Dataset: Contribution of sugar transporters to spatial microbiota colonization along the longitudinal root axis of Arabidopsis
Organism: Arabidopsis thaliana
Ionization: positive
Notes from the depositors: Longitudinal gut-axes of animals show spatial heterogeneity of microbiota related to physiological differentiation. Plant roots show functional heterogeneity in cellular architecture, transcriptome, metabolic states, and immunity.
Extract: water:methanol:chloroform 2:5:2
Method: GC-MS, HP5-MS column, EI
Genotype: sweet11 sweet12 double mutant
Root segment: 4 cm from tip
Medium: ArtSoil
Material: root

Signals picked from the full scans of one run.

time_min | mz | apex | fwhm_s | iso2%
16.92 | 108.0 | 4.0e3 | 2 | -
16.92 | 135.1 | 3.4e3 | 2 | -
16.92 | 107.0 | 3.3e3 | 2 | -
16.92 | 91.0 | 3.3e3 | 2 | -
16.92 | 121.1 | 2.8e3 | 2 | -
16.92 | 122.1 | 1.8e3 | 2 | -
16.92 | 136.1 | 1.7e3 | 2 | -
16.92 | 93.0 | 4.7e3 | 2 | -
16.92 | 335.2 | 2.8e3 | 2 | -
16.92 | 94.1 | 2.3e3 | 2 | -
16.92 | 163.1 | 1.7e3 | 2 | -
16.92 | 118.0 | 1.3e3 | 4 | -
16.92 | 129.0 | 6.3e3 | 6 | -
16.92 | 145.0 | 3.2e3 | 6 | -
16.93 | 115.9 | 1.3e3 | 4 | -
16.94 | 199.0 | 1.8e3 | 1 | -
16.95 | 337.2 | 1.7e3 | 2 | -
16.96 | 202.0 | 1.0e3 | 3 | -
16.96 | 262.1 | 1.9e3 | 2 | -
16.96 | 305.1 | 1.1e3 | 2 | -
16.97 | 394.1 | 1.3e3 | 2 | -
16.97 | 217.1 | 4.2e3 | 3 | -
16.97 | 364.1 | 1.3e3 | 2 | -
16.97 | 189.0 | 1.3e3 | 3 | -
16.99 | 373.2 | 1.7e3 | 2 | -
16.99 | 372.1 | 3.8e3 | 2 | -
17.05 | 157.0 | 4.4e3 | 2 | -
17.05 | 237.1 | 1.7e3 | 2 | -
17.05 | 219.0 | 1.6e3 | 3 | -
17.05 | 284.1 | 1.4e3 | 2 | -
17.05 | 99.0 | 8.1e3 | 2 | -
17.05 | 188.1 | 7.9e3 | 2 | -
17.05 | 112.1 | 7.7e3 | 2 | -
17.05 | 70.0 | 7.4e3 | 2 | -
17.05 | 135.1 | 6.5e3 | 2 | -
17.05 | 199.1 | 6.1e3 | 2 | -
17.05 | 93.1 | 5.7e3 | 2 | -
17.05 | 173.1 | 5.6e3 | 2 | -
17.05 | 96.1 | 5.2e3 | 2 | -
17.05 | 121.1 | 5.1e3 | 2 | -
17.05 | 125.1 | 5.0e3 | 2 | -
17.05 | 203.1 | 4.9e3 | 3 | -
17.05 | 115.1 | 4.5e3 | 2 | -
17.05 | 311.2 | 4.5e3 | 2 | -
17.05 | 107.1 | 4.5e3 | 2 | -
17.05 | 283.2 | 4.3e3 | 2 | -
17.05 | 101.0 | 4.2e3 | 2 | -
17.05 | 285.2 | 4.1e3 | 2 | -
17.05 | 68.0 | 3.5e3 | 2 | -
17.05 | 339.2 | 3.4e3 | 2 | -
17.05 | 91.0 | 3.2e3 | 2 | -
17.05 | 210.2 | 3.1e3 | 1 | -
17.05 | 113.0 | 2.9e3 | 3 | -
17.05 | 168.1 | 2.6e3 | 2 | -
17.05 | 167.1 | 2.3e3 | 2 | -
17.05 | 189.1 | 2.2e3 | 2 | -
17.05 | 100.0 | 2.1e3 | 2 | -
17.05 | 106.0 | 2.1e3 | 5 | -
17.05 | 140.1 | 1.9e3 | 2 | -
17.05 | 163.0 | 1.8e3 | 2 | -
17.05 | 141.0 | 1.8e3 | 2 | -
17.05 | 90.0 | 1.8e3 | 2 | -
17.05 | 312.2 | 1.7e3 | 1 | -
17.05 | 137.0 | 1.6e3 | 2 | -
17.05 | 195.0 | 1.5e3 | 2 | -
17.05 | 124.0 | 1.5e3 | 2 | -
17.05 | 266.2 | 1.5e3 | 2 | -
17.05 | 224.1 | 1.4e3 | 2 | -
17.05 | 136.0 | 1.4e3 | 2 | -
17.05 | 175.0 | 1.2e3 | 3 | -
17.05 | 114.0 | 1.2e3 | 2 | -
17.05 | 122.0 | 1.1e3 | 1 | -
17.06 | 215.1 | 8.4e3 | 2 | -
17.06 | 327.3 | 7.5e3 | 2 | 11
17.06 | 255.1 | 7.3e3 | 2 | -
17.06 | 229.1 | 5.8e3 | 2 | -
17.06 | 355.3 | 4.9e3 | 2 | -
17.06 | 223.2 | 4.5e3 | 2 | -
17.06 | 213.1 | 4.5e3 | 2 | -
17.06 | 154.1 | 4.4e3 | 2 | -
17.06 | 174.1 | 4.3e3 | 2 | -
17.06 | 82.1 | 3.9e3 | 2 | -
17.06 | 123.1 | 3.8e3 | 2 | -
17.06 | 269.1 | 3.5e3 | 2 | -
17.06 | 87.0 | 3.1e3 | 2 | -
17.06 | 86.0 | 3.0e3 | 2 | -
17.06 | 153.1 | 2.4e3 | 2 | -
17.06 | 139.1 | 2.3e3 | 2 | -
17.06 | 110.0 | 2.1e3 | 2 | -
17.06 | 88.0 | 1.7e3 | 2 | -
17.06 | 94.1 | 1.5e3 | 2 | -
17.06 | 325.2 | 1.5e3 | 2 | -
17.06 | 286.1 | 1.4e3 | 2 | -
17.06 | 265.1 | 1.3e3 | 2 | -
17.06 | 177.0 | 1.3e3 | 3 | -
17.06 | 92.0 | 1.3e3 | 2 | -
17.06 | 151.0 | 1.2e3 | 5 | -
17.06 | 158.0 | 1.2e3 | 2 | -
17.06 | 267.1 | 1.2e3 | 3 | -
17.06 | 231.0 | 1.1e3 | 6 | -
17.06 | 196.1 | 1.1e3 | 2 | -
17.08 | 291.1 | 2.6e3 | 2 | -
17.08 | 205.0 | 1.3e3 | 6 | -
17.08 | 292.0 | 1.1e3 | 2 | -
17.09 | 217.1 | 4.4e3 | 6 | -
17.09 | 204.1 | 3.8e3 | 4 | -
17.09 | 270.1 | 2.7e3 | 2 | -
17.09 | 387.1 | 1.8e3 | 2 | -
17.09 | 181.0 | 1.8e3 | 3 | -
17.09 | 169.0 | 1.6e3 | 5 | -
17.09 | 432.2 | 1.3e3 | 2 | -
17.09 | 389.0 | 1.2e3 | 2 | -
17.09 | 190.0 | 1.0e3 | 3 | -
17.09 | 191.0 | 6.7e3 | 3 | 22
17.09 | 239.0 | 2.9e3 | 3 | -
17.09 | 318.1 | 2.8e3 | 3 | -
17.09 | 345.1 | 2.4e3 | 2 | -
17.09 | 305.1 | 2.3e3 | 2 | -
17.09 | 370.1 | 2.0e3 | 2 | -
17.09 | 433.2 | 1.4e3 | 2 | -
17.09 | 331.1 | 1.4e3 | 3 | -
17.09 | 142.0 | 1.4e3 | 3 | -
17.09 | 306.1 | 1.1e3 | 3 | -
17.10 | 398.1 | 3.8e3 | 2 | 13
17.10 | 422.1 | 3.8e3 | 2 | -
17.10 | 587.3 | 2.9e3 | 2 | 29
17.10 | 373.0 | 2.0e3 | 2 | 26
17.10 | 407.1 | 1.9e3 | 2 | 30
17.10 | 394.1 | 1.9e3 | 2 | 22
17.10 | 423.1 | 1.8e3 | 2 | -
17.10 | 225.0 | 1.7e3 | 2 | -
17.10 | 497.1 | 1.4e3 | 2 | -
17.10 | 308.0 | 1.3e3 | 2 | -
17.10 | 369.1 | 3.0e3 | 2 | -
17.10 | 230.1 | 2.8e3 | 5 | -
17.10 | 319.0 | 1.2e3 | 3 | -
17.11 | 139.0 | 1.3e3 | 2 | -
17.11 | 172.0 | 1.1e3 | 2 | -
17.11 | 158.0 | 1.0e3 | 3 | -
17.12 | 100.0 | 3.1e3 | 2 | -
17.12 | 157.0 | 2.5e3 | 2 | -
17.12 | 324.1 | 1.9e3 | 2 | -
17.12 | 531.2 | 1.1e3 | 2 | -
17.12 | 128.0 | 6.5e3 | 2 | -
17.12 | 183.1 | 6.3e3 | 2 | -
17.12 | 325.1 | 5.9e3 | 2 | -
17.12 | 218.1 | 2.7e3 | 4 | -
17.12 | 155.0 | 2.7e3 | 3 | -
17.12 | 297.1 | 2.5e3 | 1 | -
17.12 | 184.0 | 1.7e3 | 2 | -
17.12 | 274.1 | 1.5e3 | 2 | -
17.12 | 188.0 | 1.5e3 | 2 | -
17.12 | 102.0 | 1.4e3 | 2 | -
17.12 | 258.0 | 1.1e3 | 2 | -
17.12 | 210.0 | 2.1e3 | 2 | -
17.12 | 154.0 | 1.9e3 | 2 | -
17.12 | 216.0 | 1.9e3 | 1 | -
17.12 | 259.1 | 1.8e3 | 2 | -
17.12 | 426.2 | 1.3e3 | 2 | -
17.12 | 114.0 | 1.3e3 | 2 | -
17.12 | 179.0 | 1.2e3 | 3 | -
17.12 | 488.2 | 1.2e3 | 2 | -
17.13 | 516.2 | 1.8e3 | 2 | -
17.13 | 346.1 | 1.5e3 | 3 | -
17.19 | 172.1 | 2.1e3 | 2 | -
17.19 | 189.0 | 1.8e3 | 3 | -
17.20 | 103.0 | 6.6e3 | 3 | -
17.20 | 394.1 | 1.7e3 | 2 | -
17.20 | 364.1 | 1.4e3 | 2 | -
17.20 | 235.0 | 1.4e3 | 2 | -
17.20 | 305.1 | 1.3e3 | 2 | -
17.20 | 395.1 | 1.0e3 | 2 | -
17.20 | 365.1 | 1.1e3 | 2 | -
17.20 | 393.1 | 1.1e3 | 2 | -
17.26 | 253.0 | 2.5e3 | 2 | -
17.29 | 400.9 | 2.9e3 | 2 | -
17.29 | 205.0 | 1.3e3 | 3 | -
17.29 | 431.1 | 5.8e3 | 2 | 16
17.29 | 341.0 | 5.3e3 | 2 | 26
17.29 | 295.1 | 4.3e3 | 2 | 20
17.29 | 369.0 | 1.4e3 | 2 | -
17.29 | 324.9 | 1.4e3 | 2 | -
17.29 | 264.9 | 1.4e3 | 2 | -
17.29 | 267.0 | 2.4e3 | 2 | -
17.29 | 415.0 | 2.1e3 | 2 | -
17.29 | 326.9 | 1.7e3 | 2 | -
17.29 | 503.1 | 1.7e3 | 2 | -
17.32 | 284.2 | 4.1e3 | 2 | -
17.32 | 70.0 | 2.4e3 | 2 | -
17.32 | 152.1 | 1.8e3 | 2 | -
17.33 | 123.1 | 1.3e3 | 2 | -
17.36 | 331.0 | 1.4e3 | 3 | -
17.37 | 361.1 | 2.5e3 | 1 | -
17.37 | 169.0 | 1.0e3 | 1 | -
17.38 | 218.1 | 5.7e3 | 2 | -
17.38 | 219.0 | 1.7e3 | 2 | -
17.39 | 117.0 | 7.3e3 | 2 | -
17.39 | 116.0 | 3.0e3 | 2 | -
17.39 | 161.0 | 1.9e3 | 2 | -
17.39 | 101.0 | 1.7e3 | 3 | -
